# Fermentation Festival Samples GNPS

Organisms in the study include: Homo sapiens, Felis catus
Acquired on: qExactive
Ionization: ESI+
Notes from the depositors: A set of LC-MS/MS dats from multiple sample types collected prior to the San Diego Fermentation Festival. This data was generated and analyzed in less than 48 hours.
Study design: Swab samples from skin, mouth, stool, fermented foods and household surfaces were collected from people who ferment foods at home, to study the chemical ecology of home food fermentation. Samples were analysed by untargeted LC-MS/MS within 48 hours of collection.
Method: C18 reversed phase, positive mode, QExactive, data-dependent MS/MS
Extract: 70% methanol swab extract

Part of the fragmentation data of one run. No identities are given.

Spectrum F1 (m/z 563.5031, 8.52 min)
105.070=269 | 107.086=580 | 109.101=1000 | 111.117=486 | 119.086=409 | 121.101=691 | 123.117=477 | 125.096=193 | 133.101=705 | 135.117=582 | 137.096=268 | 147.116=542 | 149.132=423 | 151.111=259 | 161.132=468 | 163.148=246 | 165.127=189 | 175.148=320 | 179.143=181 | 189.163=267 | 227.200=181 | 245.226=321

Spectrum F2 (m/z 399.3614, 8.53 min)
107.086=82 | 109.065=1000 | 109.101=157 | 121.101=93 | 123.080=130 | 123.117=107 | 135.117=118 | 137.132=59 | 145.101=64 | 149.132=117 | 159.117=86 | 163.111=84 | 163.148=173 | 173.132=62 | 177.127=196 | 191.179=65 | 201.164=62 | 241.195=96 | 255.210=63 | 303.304=139 | 381.351=324 | 399.361=849

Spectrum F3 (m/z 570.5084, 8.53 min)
107.086=42 | 109.101=95 | 121.101=95 | 123.117=83 | 133.101=34 | 135.117=117 | 137.132=31 | 141.127=157 | 149.133=37 | 151.112=30 | 151.148=37 | 153.127=147 | 169.122=31 | 169.159=95 | 183.138=1000 | 233.226=98 | 243.210=86 | 251.236=288 | 261.221=156 | 279.231=680

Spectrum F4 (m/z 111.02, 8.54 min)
110.072=39 | 111.044=13 | 111.055=19 | 111.067=36 | 111.092=1000

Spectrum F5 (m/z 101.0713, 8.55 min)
101.035=510 | 101.071=1000 | 101.108=384

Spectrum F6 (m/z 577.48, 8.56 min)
227.200=1000 | 228.204=739 | 321.239=250 | 577.480=771

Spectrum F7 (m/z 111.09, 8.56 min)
110.071=47 | 111.044=12 | 111.056=14 | 111.068=26 | 111.092=1000

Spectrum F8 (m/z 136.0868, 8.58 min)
107.061=14 | 109.011=21 | 109.076=286 | 119.061=55 | 121.064=12 | 136.087=1000

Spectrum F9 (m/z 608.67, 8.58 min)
268.299=48 | 282.315=1000 | 520.581=421 | 538.591=116

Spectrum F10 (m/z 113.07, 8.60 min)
113.060=164 | 113.071=743 | 113.090=759 | 113.107=1000

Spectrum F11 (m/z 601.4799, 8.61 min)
197.011=106 | 213.007=275 | 214.986=252 | 218.104=43 | 229.001=924 | 232.997=55 | 235.825=55 | 247.012=85 | 267.090=87 | 283.085=67 | 283.124=51 | 317.173=150 | 319.224=1000 | 509.436=64 | 531.897=58

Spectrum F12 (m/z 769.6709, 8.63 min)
197.011=146 | 198.991=102 | 210.991=35 | 213.006=275 | 214.986=348 | 229.001=1000 | 230.981=72 | 232.996=177 | 247.012=230 | 248.991=71 | 267.090=51 | 281.105=43 | 283.084=39 | 435.277=45 | 485.287=66 | 769.668=94

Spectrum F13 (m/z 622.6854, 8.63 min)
254.284=939 | 268.300=57 | 282.315=1000 | 296.330=109 | 464.520=52 | 492.549=754 | 494.564=202 | 510.560=229 | 520.580=42 | 534.594=42

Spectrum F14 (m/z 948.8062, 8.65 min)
197.012=158 | 198.991=95 | 213.006=221 | 214.985=235 | 229.001=1000 | 232.995=155 | 240.983=188 | 247.012=236 | 254.963=195 | 254.999=168 | 267.089=189 | 268.977=128 | 270.994=121 | 281.105=211 | 283.085=150 | 299.079=89 | 325.077=195 | 339.093=108 | 435.277=120 | 493.264=91 | 601.485=631 | 769.672=747

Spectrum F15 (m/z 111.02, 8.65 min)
110.072=39 | 111.056=17 | 111.068=24 | 111.092=1000

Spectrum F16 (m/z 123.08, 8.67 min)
123.067=146 | 123.079=1000 | 123.092=460 | 123.117=31

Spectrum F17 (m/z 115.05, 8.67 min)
103.999=72 | 115.050=1000

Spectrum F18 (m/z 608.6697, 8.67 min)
268.299=44 | 282.315=1000 | 520.581=443 | 538.591=108

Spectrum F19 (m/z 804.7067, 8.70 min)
197.012=180 | 198.991=118 | 210.990=36 | 213.006=283 | 214.985=350 | 229.001=1000 | 230.981=44 | 232.996=112 | 247.012=173 | 248.991=44 | 267.090=104 | 281.105=82 | 283.085=38 | 297.100=39 | 435.277=147 | 449.292=41 | 769.674=761

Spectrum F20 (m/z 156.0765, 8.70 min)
110.072=1000 | 114.066=199 | 118.078=33 | 138.066=35 | 139.074=436 | 156.079=133

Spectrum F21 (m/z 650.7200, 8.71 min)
255.231=31 | 256.235=41 | 264.268=31 | 268.300=49 | 282.315=1000 | 492.551=79 | 496.544=65 | 520.581=402 | 522.596=117 | 538.591=116

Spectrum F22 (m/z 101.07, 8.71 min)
101.035=822 | 101.061=141 | 101.071=1000 | 101.079=200 | 101.108=528

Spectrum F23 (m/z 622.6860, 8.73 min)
183.101=44 | 240.268=40 | 254.284=863 | 268.301=64 | 282.315=1000 | 296.330=126 | 464.517=60 | 468.515=40 | 492.550=731 | 494.565=227 | 510.560=311 | 520.582=46 | 534.595=45

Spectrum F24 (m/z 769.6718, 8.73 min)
197.011=178 | 198.990=121 | 210.990=31 | 213.006=330 | 214.985=406 | 217.001=31 | 229.001=1000 | 230.981=97 | 232.996=182 | 247.012=273 | 248.991=76 | 267.090=48 | 281.106=49 | 283.083=45 | 435.277=47 | 485.288=59 | 769.670=96

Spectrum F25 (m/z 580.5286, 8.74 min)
109.101=37 | 121.101=80 | 250.252=136 | 262.252=1000 | 280.263=71 | 309.278=224

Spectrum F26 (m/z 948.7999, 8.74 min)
197.012=214 | 213.006=315 | 214.986=265 | 229.001=1000 | 232.996=145 | 240.983=124 | 247.012=260 | 254.963=252 | 254.999=208 | 267.089=159 | 268.978=123 | 270.993=60 | 281.105=230 | 283.084=153 | 297.100=103 | 325.078=260 | 339.093=137 | 435.278=117 | 447.343=81 | 577.349=86 | 601.486=789 | 769.672=776

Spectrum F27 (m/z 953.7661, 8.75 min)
133.086=13 | 309.278=369 | 310.282=224 | 953.764=1000

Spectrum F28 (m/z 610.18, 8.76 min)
149.045=90 | 167.055=244 | 221.084=135 | 225.043=67 | 239.095=521 | 268.977=108 | 281.050=42 | 282.315=577 | 283.318=580 | 285.009=834 | 299.061=551 | 303.020=81 | 344.975=133 | 355.069=1000 | 373.080=69 | 400.983=36 | 415.035=59 | 418.994=248 | 520.580=64 | 521.584=352 | 522.589=37 | 539.596=69

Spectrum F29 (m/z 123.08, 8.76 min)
123.067=163 | 123.079=1000 | 123.092=475 | 123.117=42

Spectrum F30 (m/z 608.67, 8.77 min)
268.299=44 | 282.315=1000 | 520.581=435 | 538.591=113

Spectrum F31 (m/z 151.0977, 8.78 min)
107.086=55 | 109.065=24 | 109.076=78 | 110.072=451 | 111.079=650 | 124.087=147 | 133.101=21 | 134.071=99 | 151.098=1000

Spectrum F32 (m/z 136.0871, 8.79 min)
107.060=14 | 108.056=10 | 109.076=288 | 119.060=50 | 121.064=18 | 136.087=1000

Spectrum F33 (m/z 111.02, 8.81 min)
110.072=47 | 111.044=9 | 111.055=10 | 111.068=22 | 111.092=1000

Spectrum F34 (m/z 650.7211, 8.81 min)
255.232=33 | 268.299=41 | 282.315=1000 | 454.499=33 | 492.549=81 | 496.542=69 | 520.581=449 | 522.596=130 | 538.592=160

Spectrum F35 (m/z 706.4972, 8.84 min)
255.232=58 | 269.247=99 | 283.263=1000 | 439.202=60 | 495.265=303 | 551.328=141

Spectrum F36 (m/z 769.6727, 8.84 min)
197.011=144 | 198.991=96 | 210.989=35 | 213.006=298 | 214.985=382 | 229.001=1000 | 230.980=94 | 232.996=164 | 247.012=226 | 248.990=69 | 267.089=46 | 281.104=49 | 283.084=39 | 435.276=57 | 769.677=57

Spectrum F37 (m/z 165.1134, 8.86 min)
105.034=26 | 107.060=108 | 109.076=65 | 110.072=31 | 111.079=24 | 111.092=91 | 119.086=28 | 122.072=195 | 123.067=94 | 123.092=109 | 124.050=22 | 124.087=586 | 125.095=111 | 136.087=51 | 137.095=20 | 138.103=79 | 148.087=315 | 165.113=1000

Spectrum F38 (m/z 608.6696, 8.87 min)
268.299=43 | 282.315=1000 | 520.581=399 | 538.591=102

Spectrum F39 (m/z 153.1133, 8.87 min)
110.072=158 | 111.080=60 | 111.092=208 | 112.087=1000 | 126.102=36 | 136.087=327 | 153.113=668

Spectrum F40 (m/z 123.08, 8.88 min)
123.067=160 | 123.079=1000 | 123.092=493 | 123.117=52

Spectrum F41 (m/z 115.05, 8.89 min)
115.050=298 | 115.087=174 | 115.095=1000 | 115.123=107

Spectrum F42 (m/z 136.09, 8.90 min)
105.937=9 | 107.060=18 | 109.076=265 | 119.060=62 | 136.087=1000

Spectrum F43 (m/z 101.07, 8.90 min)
101.035=736 | 101.071=1000 | 101.079=136 | 101.108=453

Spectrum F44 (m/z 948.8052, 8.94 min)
197.012=137 | 198.991=85 | 213.006=260 | 214.985=267 | 229.001=1000 | 230.981=50 | 232.996=122 | 240.983=149 | 247.011=262 | 254.962=181 | 254.998=165 | 267.089=132 | 268.978=113 | 281.106=149 | 283.084=125 | 297.100=119 | 325.078=211 | 339.093=90 | 435.277=104 | 493.264=49 | 601.485=638 | 769.674=758

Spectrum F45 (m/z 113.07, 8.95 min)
113.060=107 | 113.071=583 | 113.084=142 | 113.090=791 | 113.107=1000

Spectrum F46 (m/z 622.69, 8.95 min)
240.268=41 | 254.284=885 | 268.300=87 | 282.315=1000 | 296.330=121 | 464.517=64 | 468.513=32 | 492.549=788 | 494.565=213 | 510.559=292 | 520.578=30 | 534.596=42 | 622.684=33

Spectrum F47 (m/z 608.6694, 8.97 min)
268.299=51 | 282.315=1000 | 520.581=427 | 538.591=105

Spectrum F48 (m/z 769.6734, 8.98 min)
197.011=171 | 198.991=99 | 213.006=299 | 214.985=416 | 229.001=1000 | 230.981=86 | 232.996=180 | 247.012=239 | 248.991=81 | 267.089=43 | 283.083=50 | 297.100=35 | 435.277=48

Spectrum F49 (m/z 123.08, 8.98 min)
102.913=30 | 123.079=1000

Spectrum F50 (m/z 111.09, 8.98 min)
110.072=44 | 111.044=7 | 111.055=15 | 111.068=20 | 111.092=1000

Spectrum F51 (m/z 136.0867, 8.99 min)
107.060=17 | 109.076=295 | 119.061=62 | 121.064=12 | 136.087=1000

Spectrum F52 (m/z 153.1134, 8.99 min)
109.077=40 | 110.071=144 | 111.080=70 | 111.092=228 | 112.087=1000 | 117.960=62 | 136.087=318 | 153.113=602

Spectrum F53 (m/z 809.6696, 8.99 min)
283.263=1000 | 284.266=656 | 809.667=580

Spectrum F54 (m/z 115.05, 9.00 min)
107.113=57 | 115.050=1000

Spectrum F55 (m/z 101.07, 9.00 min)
101.035=712 | 101.071=1000 | 101.079=193 | 101.108=485

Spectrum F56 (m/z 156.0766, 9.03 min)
110.071=1000 | 114.066=176 | 139.074=222 | 156.079=118

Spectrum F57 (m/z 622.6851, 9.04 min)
240.268=47 | 254.284=902 | 268.300=69 | 282.315=1000 | 296.331=120 | 464.519=67 | 492.549=705 | 494.565=217 | 510.559=303 | 520.580=34 | 534.597=42

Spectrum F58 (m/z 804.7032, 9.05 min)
197.012=112 | 198.991=35 | 213.006=239 | 214.985=237 | 229.001=819 | 232.996=145 | 247.012=198 | 267.089=63 | 281.106=86 | 283.084=72 | 299.080=33 | 309.278=1000 | 435.278=87 | 449.292=31 | 769.673=663

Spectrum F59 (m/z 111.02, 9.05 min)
110.072=43 | 111.056=9 | 111.068=26 | 111.092=1000

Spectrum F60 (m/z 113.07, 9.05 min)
113.060=127 | 113.071=782 | 113.084=143 | 113.090=890 | 113.107=1000

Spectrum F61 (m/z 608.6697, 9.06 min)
268.299=42 | 282.315=1000 | 520.581=419 | 538.592=111

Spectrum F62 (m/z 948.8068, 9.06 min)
197.011=165 | 213.006=255 | 214.985=282 | 229.001=1000 | 232.996=124 | 240.983=148 | 247.012=257 | 254.963=197 | 254.999=197 | 267.090=153 | 268.978=117 | 270.994=81 | 281.105=180 | 283.085=128 | 297.101=124 | 299.079=84 | 325.076=173 | 339.093=107 | 435.278=166 | 493.263=93 | 601.485=656 | 769.672=745

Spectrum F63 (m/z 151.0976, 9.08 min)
107.086=41 | 109.076=85 | 110.071=453 | 111.079=662 | 124.087=143 | 133.101=23 | 134.071=124 | 151.098=1000
